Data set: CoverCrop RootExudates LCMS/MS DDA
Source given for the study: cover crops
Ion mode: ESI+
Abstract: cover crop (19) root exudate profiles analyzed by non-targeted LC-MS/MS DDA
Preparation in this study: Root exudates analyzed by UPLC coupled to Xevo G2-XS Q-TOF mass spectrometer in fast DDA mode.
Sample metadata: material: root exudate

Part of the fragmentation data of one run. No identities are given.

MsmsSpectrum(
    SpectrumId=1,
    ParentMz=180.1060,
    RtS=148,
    mzs=np.array([146.097, 162.128, 121.090, 147.103, 120.079, 163.133, 132.082, 120.087, 134.097, 140.056, 122.093, 152.001, 140.046, 131.071, 95.974, 93.069, 77.037, 131.078, 160.123, 122.102]),
    intensities=np.array([100, 99, 66, 45, 15, 14, 11, 8, 8, 7, 6, 5, 4, 4, 3, 3, 3, 3, 3, 3])
)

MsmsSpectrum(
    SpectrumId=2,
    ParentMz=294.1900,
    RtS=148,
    mzs=np.array([120.082, 125.059, 166.084, 166.095, 194.081, 100.113, 212.093, 138.091, 199.093, 180.037, 86.094, 88.040, 167.005, 110.060, 276.107, 131.054, 129.995, 186.094, 136.076, 167.076, 100.106, 274.135]),
    intensities=np.array([100, 51, 41, 33, 28, 27, 23, 21, 20, 15, 11, 11, 11, 11, 10, 10, 9, 9, 9, 9, 9, 8])
)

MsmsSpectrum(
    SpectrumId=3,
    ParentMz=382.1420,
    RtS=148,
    mzs=np.array([220.120, 207.112, 136.063, 120.079, 202.116, 120.087, 207.126, 130.048, 144.084, 208.074, 175.119, 120.093, 252.093, 347.147, 252.103, 202.102, 121.106, 262.129, 177.102, 189.089, 203.047, 221.131]),
    intensities=np.array([100, 32, 27, 13, 11, 10, 7, 7, 7, 7, 7, 6, 6, 6, 6, 6, 6, 6, 5, 5, 5, 5])
)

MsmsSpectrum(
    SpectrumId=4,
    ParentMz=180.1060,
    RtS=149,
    mzs=np.array([146.097, 162.129, 121.090, 147.102, 120.082, 163.132, 132.082, 134.096, 148.110, 122.091, 140.046, 122.099, 131.076, 82.047, 106.062]),
    intensities=np.array([100, 85, 49, 40, 22, 13, 13, 8, 3, 3, 3, 3, 3, 3, 3])
)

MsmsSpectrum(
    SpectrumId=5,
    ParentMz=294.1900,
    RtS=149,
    mzs=np.array([120.082, 166.086, 125.060, 194.084, 138.094, 212.095, 97.068, 167.090, 88.043, 149.057, 69.075, 99.083, 115.078, 172.089, 88.036, 139.078, 136.080, 131.083, 166.049, 185.029, 276.091, 121.080]),
    intensities=np.array([100, 49, 45, 39, 33, 21, 19, 11, 11, 11, 10, 10, 9, 9, 9, 8, 7, 7, 7, 7, 6, 6])
)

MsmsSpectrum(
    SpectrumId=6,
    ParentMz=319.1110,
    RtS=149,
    mzs=np.array([116.070, 284.116, 277.128, 259.118, 233.151, 132.051, 70.068, 143.080, 259.133, 231.077, 98.060, 175.061, 84.083, 164.040, 132.100, 132.044, 278.134, 161.106, 110.066, 141.142, 111.075, 301.114]),
    intensities=np.array([100, 82, 69, 48, 37, 29, 25, 23, 17, 14, 14, 14, 14, 13, 13, 12, 12, 12, 11, 11, 11, 11])
)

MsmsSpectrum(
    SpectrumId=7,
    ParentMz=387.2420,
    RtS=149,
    mzs=np.array([211.157, 274.186, 257.155, 169.134, 140.086, 157.111, 70.065, 225.174, 144.081, 197.125, 175.118, 275.200, 370.249, 164.112, 288.201, 140.066, 170.209, 256.177, 240.035, 159.081, 275.185, 240.146]),
    intensities=np.array([100, 53, 32, 28, 24, 22, 19, 18, 15, 14, 13, 13, 11, 10, 10, 10, 10, 10, 10, 9, 9, 9])
)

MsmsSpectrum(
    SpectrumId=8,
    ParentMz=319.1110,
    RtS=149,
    mzs=np.array([284.115, 277.126, 259.116, 116.074, 277.144, 231.082, 158.093, 260.123, 301.127, 257.122, 120.083, 259.133, 70.063, 147.058, 133.052, 129.099, 260.105, 143.075, 187.082, 233.142, 164.033, 243.089]),
    intensities=np.array([100, 93, 63, 61, 37, 32, 20, 16, 16, 16, 15, 15, 15, 14, 13, 13, 13, 12, 12, 12, 12, 12])
)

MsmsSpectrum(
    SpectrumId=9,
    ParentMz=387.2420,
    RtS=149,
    mzs=np.array([211.156, 274.186, 257.161, 370.243, 175.119, 112.081, 70.065, 239.150, 256.178, 157.106, 112.073, 140.070, 213.083, 222.129, 228.183, 275.192, 169.140, 140.082, 122.063, 169.129, 214.056, 238.167]),
    intensities=np.array([100, 31, 30, 23, 21, 19, 18, 17, 12, 12, 11, 11, 10, 10, 10, 9, 9, 9, 9, 8, 8, 8])
)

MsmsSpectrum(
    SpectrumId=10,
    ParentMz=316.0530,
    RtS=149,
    mzs=np.array([70.066, 141.063, 173.128, 252.085, 203.105, 273.106, 116.070, 180.088, 129.101, 105.042, 240.101, 203.097, 298.163, 86.098, 240.119, 214.147, 130.083, 175.125, 182.093, 132.099, 128.106, 87.056]),
    intensities=np.array([100, 71, 67, 65, 58, 45, 44, 35, 33, 31, 29, 27, 27, 26, 26, 25, 24, 23, 21, 21, 18, 17])
)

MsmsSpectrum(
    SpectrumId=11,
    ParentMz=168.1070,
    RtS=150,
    mzs=np.array([110.098, 94.066, 91.054, 95.072, 115.055, 93.073, 77.041, 108.083, 93.067, 138.078, 111.082, 80.056, 80.049, 105.069, 77.035, 113.085, 120.086, 109.103, 112.077, 108.089, 111.098, 67.043]),
    intensities=np.array([100, 93, 71, 56, 38, 27, 27, 26, 26, 23, 20, 20, 15, 14, 10, 10, 10, 10, 9, 9, 9, 9])
)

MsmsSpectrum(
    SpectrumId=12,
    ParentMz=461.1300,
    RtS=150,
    mzs=np.array([110.060, 172.040, 146.061, 145.055, 207.063, 175.038, 254.100, 159.086, 300.123, 201.124, 148.036, 190.060, 130.052, 127.047, 283.127, 111.066, 159.052]),
    intensities=np.array([100, 69, 32, 7, 7, 6, 5, 4, 4, 3, 3, 3, 3, 3, 3, 3, 3])
)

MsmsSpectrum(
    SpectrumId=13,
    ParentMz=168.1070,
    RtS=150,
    mzs=np.array([95.073, 110.096, 91.057, 93.070, 94.067, 94.063, 91.062, 108.081, 115.054, 138.077, 80.051, 77.039, 111.082, 110.105, 128.053, 109.079, 110.087, 138.086, 123.083, 82.071, 77.045, 111.099]),
    intensities=np.array([100, 93, 70, 62, 59, 52, 42, 40, 36, 35, 29, 26, 22, 20, 16, 15, 14, 13, 12, 11, 11, 11])
)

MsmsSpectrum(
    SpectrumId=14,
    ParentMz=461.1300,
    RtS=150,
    mzs=np.array([110.061, 172.040, 146.060, 207.064, 207.074, 133.061, 147.067, 175.043, 111.065, 92.051, 148.037, 272.112, 173.036, 132.055, 116.051, 443.149]),
    intensities=np.array([100, 66, 38, 17, 5, 5, 4, 4, 4, 4, 4, 4, 4, 3, 3, 3])
)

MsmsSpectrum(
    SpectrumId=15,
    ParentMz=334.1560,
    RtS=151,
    mzs=np.array([70.065, 130.087, 127.039, 274.127, 109.029, 112.076, 110.059, 128.073, 232.118, 85.027, 256.119, 172.096, 275.132, 71.068, 131.088, 143.094, 187.067, 274.141, 233.123]),
    intensities=np.array([100, 87, 13, 12, 11, 8, 7, 6, 6, 5, 4, 4, 4, 4, 4, 3, 3, 3, 3])
)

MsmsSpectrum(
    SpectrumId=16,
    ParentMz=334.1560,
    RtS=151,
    mzs=np.array([70.065, 130.086, 127.041, 109.030, 187.062, 274.123, 85.034, 232.115, 172.095, 110.059, 232.128, 71.072, 112.082, 122.062, 112.074, 82.066, 128.074, 114.060, 145.049]),
    intensities=np.array([100, 74, 13, 11, 7, 6, 5, 5, 5, 5, 4, 4, 4, 4, 4, 4, 3, 3, 3])
)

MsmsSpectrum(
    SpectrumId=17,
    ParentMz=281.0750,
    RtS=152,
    mzs=np.array([136.062, 120.080, 162.041, 119.034, 175.087, 162.051, 137.064, 130.066, 104.063, 103.056, 166.083, 163.041, 131.049, 200.077]),
    intensities=np.array([100, 67, 39, 10, 7, 7, 6, 5, 5, 5, 4, 4, 3, 3])
)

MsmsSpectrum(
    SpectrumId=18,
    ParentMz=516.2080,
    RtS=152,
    mzs=np.array([140.069, 157.097, 112.079, 336.181, 268.131, 140.077, 240.134, 141.076, 112.071, 354.194, 498.232, 269.130, 249.104, 352.163, 240.143, 315.150, 452.220, 148.060, 369.187, 297.113, 184.168, 346.713]),
    intensities=np.array([100, 82, 75, 66, 61, 37, 27, 24, 23, 14, 14, 12, 11, 11, 10, 10, 10, 9, 9, 8, 8, 8])
)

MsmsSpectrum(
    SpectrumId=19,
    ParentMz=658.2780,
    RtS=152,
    mzs=np.array([496.244, 497.249, 342.174, 448.190, 261.099, 425.170, 280.297, 249.070, 296.148]),
    intensities=np.array([100, 16, 6, 5, 4, 3, 3, 3, 3])
)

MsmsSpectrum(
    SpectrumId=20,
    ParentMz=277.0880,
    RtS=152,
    mzs=np.array([120.080, 120.087, 84.046, 121.086, 260.109, 84.083, 146.059, 166.094, 148.036, 174.059, 190.083, 181.118, 132.043, 70.063, 130.062, 176.067, 190.092, 148.015, 175.039, 201.059, 113.100, 218.096]),
    intensities=np.array([100, 28, 25, 23, 17, 12, 11, 11, 11, 10, 10, 9, 7, 7, 7, 7, 7, 7, 6, 6, 6, 6])
)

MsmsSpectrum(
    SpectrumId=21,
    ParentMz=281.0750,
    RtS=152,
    mzs=np.array([120.080, 136.060, 162.042, 120.087, 175.089, 121.086, 103.055, 119.033, 91.052, 131.056, 130.065, 172.079, 172.043, 91.058, 137.069, 200.063, 130.072, 183.073, 134.093]),
    intensities=np.array([100, 53, 37, 25, 9, 9, 8, 7, 6, 6, 5, 4, 4, 4, 4, 4, 4, 3, 3])
)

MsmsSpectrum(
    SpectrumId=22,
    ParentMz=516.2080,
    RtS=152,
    mzs=np.array([140.070, 157.097, 268.128, 112.074, 498.222, 240.138, 157.104, 112.082, 141.075, 481.194, 268.145, 324.163, 70.065, 336.177, 498.135, 258.106, 269.134, 249.113, 354.214, 393.184, 158.087, 499.219]),
    intensities=np.array([100, 41, 37, 29, 18, 18, 12, 11, 11, 11, 11, 10, 9, 9, 8, 7, 7, 7, 6, 6, 6, 6])
)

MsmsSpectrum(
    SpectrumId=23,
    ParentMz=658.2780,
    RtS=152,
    mzs=np.array([496.243, 497.249, 496.275, 497.231, 439.191, 544.190, 581.224, 316.120, 340.186, 180.105, 539.227, 223.101, 392.010, 599.289, 642.182, 282.091, 389.142, 414.090, 478.234]),
    intensities=np.array([100, 25, 10, 8, 7, 6, 5, 5, 5, 5, 5, 4, 4, 4, 4, 4, 3, 3, 3])
)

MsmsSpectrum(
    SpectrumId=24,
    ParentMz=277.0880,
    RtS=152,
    mzs=np.array([120.080, 120.087, 84.045, 141.068, 190.085, 132.043, 130.063, 146.056, 130.054, 146.064, 103.053, 148.038, 84.080, 231.079, 175.076, 114.062, 141.076, 132.051, 120.044, 121.079, 117.054, 160.072]),
    intensities=np.array([100, 25, 19, 15, 15, 12, 11, 10, 10, 9, 9, 8, 7, 7, 7, 6, 6, 6, 6, 5, 5, 5])
)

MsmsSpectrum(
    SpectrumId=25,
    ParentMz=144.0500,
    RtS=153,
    mzs=np.array([118.064, 115.053, 91.055, 117.058, 127.052, 115.060, 77.040, 117.070, 118.073, 103.057, 142.066, 116.061, 128.043, 128.050, 116.050, 128.055, 129.063, 101.047, 128.066, 126.047, 91.065, 101.040]),
    intensities=np.array([100, 92, 87, 77, 70, 68, 54, 51, 31, 30, 28, 21, 20, 18, 17, 17, 15, 15, 13, 12, 11, 11])
)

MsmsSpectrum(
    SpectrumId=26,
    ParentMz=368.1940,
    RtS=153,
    mzs=np.array([110.072, 209.142, 164.122, 237.133, 93.047, 138.067, 246.167, 111.075, 192.114, 147.067, 210.144, 160.119, 158.108, 298.096, 268.088, 138.057, 266.057, 156.070, 206.102, 116.071, 178.132, 98.064]),
    intensities=np.array([100, 72, 33, 12, 10, 9, 8, 7, 7, 6, 6, 6, 5, 5, 4, 4, 4, 4, 4, 4, 4, 3])
)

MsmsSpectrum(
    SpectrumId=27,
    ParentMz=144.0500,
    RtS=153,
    mzs=np.array([115.055, 127.055, 91.055, 128.051, 77.039, 103.054, 117.061, 118.064, 117.054, 116.062, 91.050, 116.053, 117.072, 142.066, 101.040, 129.052, 103.059, 102.051, 129.059, 89.041, 104.062, 90.047]),
    intensities=np.array([100, 92, 79, 57, 52, 38, 38, 28, 27, 25, 24, 23, 21, 17, 17, 15, 13, 12, 11, 9, 9, 9])
)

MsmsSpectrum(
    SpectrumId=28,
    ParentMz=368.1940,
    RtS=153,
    mzs=np.array([110.072, 164.119, 209.141, 175.037, 138.068, 207.067, 237.131, 210.147, 93.045, 111.080, 192.118, 237.140, 209.128, 254.105, 206.106, 129.110, 167.070, 153.081, 135.065, 169.088, 195.107, 237.104]),
    intensities=np.array([100, 63, 25, 14, 13, 13, 12, 10, 9, 9, 8, 7, 7, 7, 6, 6, 5, 5, 5, 5, 4, 4])
)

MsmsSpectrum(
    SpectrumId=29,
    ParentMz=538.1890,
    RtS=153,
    mzs=np.array([409.161, 409.181, 391.162, 99.091, 350.146, 416.134, 521.185, 156.085, 175.129, 363.159, 365.146, 272.087, 142.045, 213.130, 450.190, 425.220, 174.099, 308.120, 176.061, 152.075, 217.034, 291.129]),
    intensities=np.array([100, 83, 64, 54, 44, 43, 42, 40, 35, 34, 32, 32, 32, 28, 25, 24, 24, 23, 23, 22, 22, 22])
)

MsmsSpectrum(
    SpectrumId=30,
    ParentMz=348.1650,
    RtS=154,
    mzs=np.array([84.082, 144.101, 146.060, 126.058, 171.077, 144.067, 132.099, 129.067, 174.053, 85.028, 146.069, 112.086, 246.140, 102.058, 86.096, 126.050, 219.139, 155.128, 115.085, 201.125, 288.164, 111.052]),
    intensities=np.array([100, 51, 27, 25, 16, 15, 12, 12, 11, 9, 9, 9, 8, 7, 7, 7, 7, 7, 7, 7, 6, 6])
)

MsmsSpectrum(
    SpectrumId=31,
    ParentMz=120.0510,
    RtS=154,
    mzs=np.array([77.038, 103.055, 91.058, 91.051, 77.046, 104.061, 92.062, 118.067, 78.045, 92.055, 65.039, 102.043, 102.052, 79.054, 50.018, 67.042]),
    intensities=np.array([100, 71, 26, 19, 15, 13, 9, 9, 8, 7, 7, 6, 5, 4, 4, 3])
)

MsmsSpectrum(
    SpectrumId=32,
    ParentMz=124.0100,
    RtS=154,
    mzs=np.array([78.034, 80.050, 96.044, 79.038, 79.054, 109.060, 106.030, 81.056, 107.071, 92.051, 122.026, 53.037, 96.069]),
    intensities=np.array([100, 60, 21, 18, 8, 7, 7, 6, 5, 4, 3, 3, 3])
)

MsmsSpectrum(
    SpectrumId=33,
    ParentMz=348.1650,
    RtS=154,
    mzs=np.array([84.082, 144.099, 144.108, 146.060, 126.054, 144.064, 171.076, 144.071, 286.170, 158.101, 124.075, 146.068, 174.057, 98.060, 288.138, 132.101, 115.084, 139.095, 197.127, 126.065, 132.108, 70.068]),
    intensities=np.array([100, 59, 50, 39, 32, 31, 27, 15, 13, 12, 12, 11, 11, 11, 9, 9, 9, 9, 9, 9, 8, 8])
)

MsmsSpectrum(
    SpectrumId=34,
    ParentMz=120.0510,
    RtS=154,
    mzs=np.array([77.038, 103.055, 91.053, 91.060, 118.064, 65.038, 93.057, 102.050, 104.050, 92.057, 94.073, 106.065, 93.071, 120.054, 79.061, 80.053]),
    intensities=np.array([100, 69, 48, 26, 17, 7, 7, 6, 6, 5, 5, 5, 4, 4, 4, 4])
)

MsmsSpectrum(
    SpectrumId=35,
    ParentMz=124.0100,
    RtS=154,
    mzs=np.array([80.050, 78.034, 79.040, 96.047, 79.057, 107.076, 106.065, 79.053, 65.034, 77.040, 108.072]),
    intensities=np.array([100, 68, 21, 16, 15, 13, 8, 6, 5, 4, 4])
)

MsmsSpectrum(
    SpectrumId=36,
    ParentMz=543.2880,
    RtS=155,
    mzs=np.array([371.229, 173.094, 258.141, 381.188, 286.177, 207.066, 353.225, 381.170, 240.134, 372.231, 270.176, 129.103, 158.089, 335.213, 207.074, 353.212, 240.145, 344.182, 241.146, 336.206, 382.170, 270.186]),
    intensities=np.array([100, 24, 18, 17, 16, 15, 14, 13, 11, 7, 7, 6, 5, 5, 5, 4, 4, 4, 4, 4, 4, 3])
)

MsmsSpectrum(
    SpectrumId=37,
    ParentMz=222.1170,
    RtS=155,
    mzs=np.array([162.129, 160.114, 164.107, 204.139, 121.089, 164.116, 163.133, 146.096, 161.123, 121.100, 122.098, 162.091, 145.088, 103.053, 131.074]),
    intensities=np.array([100, 27, 21, 20, 19, 9, 8, 7, 5, 4, 4, 4, 3, 3, 3])
)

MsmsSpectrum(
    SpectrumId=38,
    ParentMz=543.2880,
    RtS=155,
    mzs=np.array([371.230, 381.179, 258.148, 173.092, 372.232, 207.065, 286.176, 240.136, 382.174, 267.139, 240.127, 381.160, 129.102, 270.179, 175.119, 166.091, 385.206, 183.153, 266.155, 199.106, 320.140, 425.099]),
    intensities=np.array([100, 42, 30, 19, 14, 12, 10, 9, 8, 8, 8, 8, 7, 7, 6, 5, 4, 4, 4, 4, 4, 4])
)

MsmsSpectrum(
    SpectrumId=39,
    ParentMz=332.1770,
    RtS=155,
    mzs=np.array([244.099, 86.097, 187.042, 159.044, 144.079, 185.170, 258.117, 72.080, 102.054, 245.097, 127.087, 250.993, 316.173, 200.081, 69.073, 173.089, 200.069, 72.085, 170.058, 142.088, 128.077, 132.099]),
    intensities=np.array([100, 48, 23, 13, 11, 8, 8, 7, 6, 5, 5, 5, 5, 5, 4, 4, 4, 4, 4, 4, 4, 4])
)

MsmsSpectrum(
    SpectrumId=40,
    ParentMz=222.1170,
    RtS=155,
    mzs=np.array([162.128, 160.114, 164.107, 121.090, 204.139, 163.137, 186.133, 161.122, 147.103, 136.081, 146.099, 120.072, 134.102, 163.124, 188.111]),
    intensities=np.array([100, 29, 24, 21, 17, 8, 5, 5, 5, 4, 4, 4, 3, 3, 3])
)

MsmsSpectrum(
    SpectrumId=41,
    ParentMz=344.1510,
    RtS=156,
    mzs=np.array([231.098, 70.067, 123.047, 183.066, 86.096, 70.071, 70.059, 183.111, 144.100, 157.137, 238.179, 86.103, 140.052, 203.133, 171.104, 244.848, 144.079, 327.240, 127.086, 222.137, 115.084, 116.076]),
    intensities=np.array([100, 40, 29, 29, 19, 12, 12, 11, 9, 9, 9, 9, 7, 6, 6, 6, 6, 5, 5, 5, 5, 4])
)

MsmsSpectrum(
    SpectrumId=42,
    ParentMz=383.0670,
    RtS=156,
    mzs=np.array([221.044, 175.126, 185.041, 110.066, 213.123, 305.114, 207.107, 121.099, 222.157, 70.066, 227.065, 156.079, 140.097, 250.081, 119.024, 246.079, 249.185, 191.142, 346.191, 116.071, 252.069, 220.030]),
    intensities=np.array([100, 75, 62, 33, 29, 26, 22, 21, 21, 21, 20, 19, 18, 17, 17, 17, 17, 16, 15, 15, 14, 13])
)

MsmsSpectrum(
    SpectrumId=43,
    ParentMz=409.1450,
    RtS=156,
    mzs=np.array([200.072, 246.075, 120.080, 175.090, 221.093, 227.065, 263.102, 87.054, 166.085, 217.104, 120.091, 72.086, 129.078, 201.076, 148.078, 110.071, 182.084, 247.067, 234.122, 70.029, 248.098, 227.078]),
    intensities=np.array([100, 89, 57, 43, 29, 23, 21, 15, 13, 12, 12, 11, 10, 10, 10, 10, 9, 9, 9, 9, 9, 8])
)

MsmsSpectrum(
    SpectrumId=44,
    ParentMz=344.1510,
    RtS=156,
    mzs=np.array([231.099, 70.066, 123.045, 327.231, 183.070, 238.182, 183.062, 220.169, 122.044, 84.080, 140.044, 174.097, 144.108, 249.195, 237.210, 149.098, 183.114, 157.133, 75.028, 86.100, 112.112, 232.102]),
    intensities=np.array([100, 76, 42, 36, 30, 29, 21, 18, 13, 13, 12, 11, 11, 11, 10, 9, 9, 9, 9, 9, 9, 8])
)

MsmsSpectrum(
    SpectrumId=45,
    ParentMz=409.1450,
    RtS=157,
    mzs=np.array([246.077, 221.092, 200.068, 87.058, 120.081, 200.077, 166.090, 263.100, 175.087, 227.064, 217.100, 175.094, 234.126, 181.062, 246.091, 201.074, 189.117, 247.080, 222.099, 172.080, 205.129, 263.113]),
    intensities=np.array([100, 87, 86, 43, 42, 36, 32, 31, 28, 25, 24, 21, 21, 19, 16, 16, 13, 13, 13, 12, 12, 12])
)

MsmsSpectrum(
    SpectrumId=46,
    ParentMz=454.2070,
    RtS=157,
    mzs=np.array([291.067, 437.207, 436.221, 263.073, 292.068, 419.198, 146.165, 129.139, 380.148, 348.130, 362.143, 292.082, 112.115, 438.219, 419.212, 437.232, 379.170]),
    intensities=np.array([100, 20, 19, 17, 12, 12, 11, 10, 10, 8, 6, 5, 5, 5, 4, 4, 3])
)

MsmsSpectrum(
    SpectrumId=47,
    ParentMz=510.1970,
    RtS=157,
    mzs=np.array([175.116, 173.140, 175.127, 430.213, 251.102, 131.128, 251.089, 371.160, 415.155, 492.214, 206.120, 158.092, 70.065, 116.071, 217.131, 70.070, 146.065, 130.097, 266.111, 372.168, 248.102, 365.130]),
    intensities=np.array([100, 73, 67, 65, 63, 50, 48, 47, 45, 44, 40, 38, 34, 31, 30, 30, 28, 27, 25, 24, 23, 23])
)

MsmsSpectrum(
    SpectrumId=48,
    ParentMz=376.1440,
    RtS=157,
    mzs=np.array([181.061, 217.080, 172.059, 199.066, 172.102, 88.043, 98.027, 217.094, 299.122, 197.130, 84.047, 172.112, 157.061, 102.061, 70.068, 263.106, 132.099, 253.118, 127.021, 180.105, 173.113, 201.122]),
    intensities=np.array([100, 34, 26, 15, 14, 14, 13, 13, 13, 11, 11, 11, 10, 10, 10, 9, 9, 9, 8, 8, 8, 8])
)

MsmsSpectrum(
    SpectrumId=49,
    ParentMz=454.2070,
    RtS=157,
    mzs=np.array([291.066, 437.208, 263.071, 436.222, 292.075, 348.121, 146.165, 419.191, 129.141, 380.155, 437.243, 438.208, 146.170, 112.112, 155.114, 362.140, 366.148, 438.227]),
    intensities=np.array([100, 20, 18, 17, 12, 11, 11, 11, 7, 6, 6, 5, 5, 4, 4, 3, 3, 3])
)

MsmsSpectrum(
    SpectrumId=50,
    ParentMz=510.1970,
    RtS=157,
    mzs=np.array([175.118, 173.143, 430.205, 224.103, 457.183, 493.221, 431.206, 415.154, 430.224, 217.135, 158.089, 112.086, 196.107, 70.064, 492.222, 371.163, 213.063, 70.069, 492.200, 116.069, 251.095, 204.112]),
    intensities=np.array([100, 54, 53, 50, 39, 35, 31, 30, 25, 24, 24, 24, 21, 20, 17, 17, 16, 16, 15, 15, 15, 13])
)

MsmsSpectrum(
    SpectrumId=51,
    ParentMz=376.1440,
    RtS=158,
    mzs=np.array([217.086, 181.063, 102.057, 172.109, 172.061, 136.073, 172.073, 199.073, 84.044, 316.150, 157.071, 70.069, 132.105, 200.053, 243.148, 181.054, 84.050, 199.061, 215.086, 157.061, 243.133, 144.083]),
    intensities=np.array([100, 72, 60, 46, 38, 36, 31, 28, 27, 26, 25, 24, 23, 22, 22, 22, 20, 19, 19, 19, 18, 17])
)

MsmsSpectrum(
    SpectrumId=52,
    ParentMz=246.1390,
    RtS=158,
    mzs=np.array([228.160, 99.044, 128.070, 128.049, 146.086, 146.062, 229.166, 146.077, 72.047]),
    intensities=np.array([100, 26, 14, 9, 9, 9, 7, 7, 4])
)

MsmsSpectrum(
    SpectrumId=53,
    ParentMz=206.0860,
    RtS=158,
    mzs=np.array([124.043, 124.037, 146.095, 80.051, 83.086, 96.043, 120.961, 95.062, 161.104, 134.100, 117.037, 122.103, 188.107, 121.091, 84.962, 147.051, 161.111, 78.049, 93.036, 119.056, 120.084, 70.060]),
    intensities=np.array([100, 34, 20, 14, 12, 11, 10, 10, 10, 9, 8, 8, 7, 7, 7, 7, 6, 6, 6, 6, 5, 5])
)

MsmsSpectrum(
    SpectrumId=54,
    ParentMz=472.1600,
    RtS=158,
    mzs=np.array([251.092, 274.133, 252.095, 70.069, 256.121, 127.041, 70.063, 292.199, 292.186, 110.064, 182.064, 130.087, 408.241, 181.056, 227.121, 130.092, 129.102, 112.083, 171.053, 180.073, 375.243, 244.145]),
    intensities=np.array([100, 15, 12, 11, 11, 9, 6, 6, 5, 4, 4, 4, 4, 4, 4, 4, 4, 3, 3, 3, 3, 3])
)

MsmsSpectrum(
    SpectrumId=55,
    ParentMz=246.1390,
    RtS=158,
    mzs=np.array([228.160, 99.045, 128.072, 146.081, 229.167, 146.088, 128.050, 83.086, 146.062, 132.049]),
    intensities=np.array([100, 29, 12, 10, 9, 7, 5, 5, 5, 3])
)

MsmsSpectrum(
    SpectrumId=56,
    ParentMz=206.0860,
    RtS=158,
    mzs=np.array([124.040, 137.082, 91.055, 137.089, 122.104, 118.084, 188.114, 105.076, 124.049, 55.054, 96.043, 146.040, 133.055, 95.057, 206.085, 119.060, 149.026, 146.092, 106.064, 162.045, 177.051, 133.079]),
    intensities=np.array([100, 43, 35, 30, 19, 17, 15, 14, 14, 13, 13, 12, 12, 12, 12, 12, 12, 11, 11, 11, 11, 10])
)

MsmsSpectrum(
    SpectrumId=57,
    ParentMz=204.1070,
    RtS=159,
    mzs=np.array([162.128, 160.113, 146.096, 163.131, 147.105, 161.114, 121.088, 145.090, 122.100, 120.083, 130.064, 117.062]),
    intensities=np.array([100, 85, 32, 13, 11, 7, 6, 6, 6, 4, 3, 3])
)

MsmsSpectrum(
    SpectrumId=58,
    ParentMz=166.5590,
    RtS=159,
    mzs=np.array([84.960, 146.061, 104.051, 103.058, 129.055, 107.053, 104.059, 105.060, 117.052, 120.085, 92.034, 80.063, 116.060, 130.073, 123.048, 134.055, 158.070, 118.063, 103.047, 149.075, 141.050, 160.077]),
    intensities=np.array([100, 34, 33, 24, 23, 21, 20, 17, 17, 16, 15, 15, 14, 14, 14, 13, 13, 13, 12, 11, 11, 11])
)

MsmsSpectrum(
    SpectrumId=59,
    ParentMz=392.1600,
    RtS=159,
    mzs=np.array([309.182, 128.070, 230.140, 129.110, 120.082, 108.046, 81.037, 188.090, 339.191, 124.078, 164.113, 338.207, 151.075, 128.080, 113.031, 212.133, 97.031, 156.080, 142.087, 142.096, 130.056, 294.160]),
    intensities=np.array([100, 88, 34, 24, 21, 20, 15, 15, 15, 14, 13, 11, 11, 11, 10, 10, 9, 9, 8, 8, 8, 8])
)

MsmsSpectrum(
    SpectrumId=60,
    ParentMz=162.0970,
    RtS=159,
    mzs=np.array([146.097, 121.087, 116.048, 121.095, 144.044, 106.067, 131.072, 80.049, 147.099, 147.111, 132.082, 91.058, 134.095, 79.058, 122.093, 77.041, 105.052, 91.063, 89.037]),
    intensities=np.array([100, 26, 22, 16, 16, 16, 14, 12, 9, 8, 8, 7, 6, 5, 5, 4, 4, 3, 3])
)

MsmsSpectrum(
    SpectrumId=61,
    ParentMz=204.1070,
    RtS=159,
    mzs=np.array([162.128, 160.112, 146.097, 163.132, 121.092, 161.122, 120.081, 147.098, 145.085, 130.066, 161.112, 186.137, 147.105, 145.098]),
    intensities=np.array([100, 59, 22, 11, 10, 6, 6, 5, 5, 4, 3, 3, 3, 3])
)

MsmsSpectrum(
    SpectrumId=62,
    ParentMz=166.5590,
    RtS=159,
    mzs=np.array([84.961, 158.062, 117.059, 160.069, 84.957, 146.061, 129.054, 118.065, 160.075, 104.058, 123.046, 133.053, 158.053, 148.076, 144.067, 105.056, 103.053, 140.055, 160.061, 131.069, 143.068, 102.046]),
    intensities=np.array([100, 47, 47, 33, 32, 31, 29, 25, 24, 24, 24, 22, 21, 18, 18, 17, 17, 17, 17, 16, 16, 15])
)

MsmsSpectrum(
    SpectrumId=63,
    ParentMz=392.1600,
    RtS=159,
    mzs=np.array([309.180, 230.139, 120.081, 164.107, 130.051, 128.069, 188.101, 357.197, 116.071, 196.136, 97.040, 136.080, 147.080, 150.090, 126.055, 130.066, 86.097, 196.099, 70.070, 230.154, 187.065, 308.169]),
    intensities=np.array([100, 33, 32, 31, 27, 26, 23, 19, 19, 14, 13, 13, 12, 12, 12, 11, 10, 10, 10, 9, 9, 9])
)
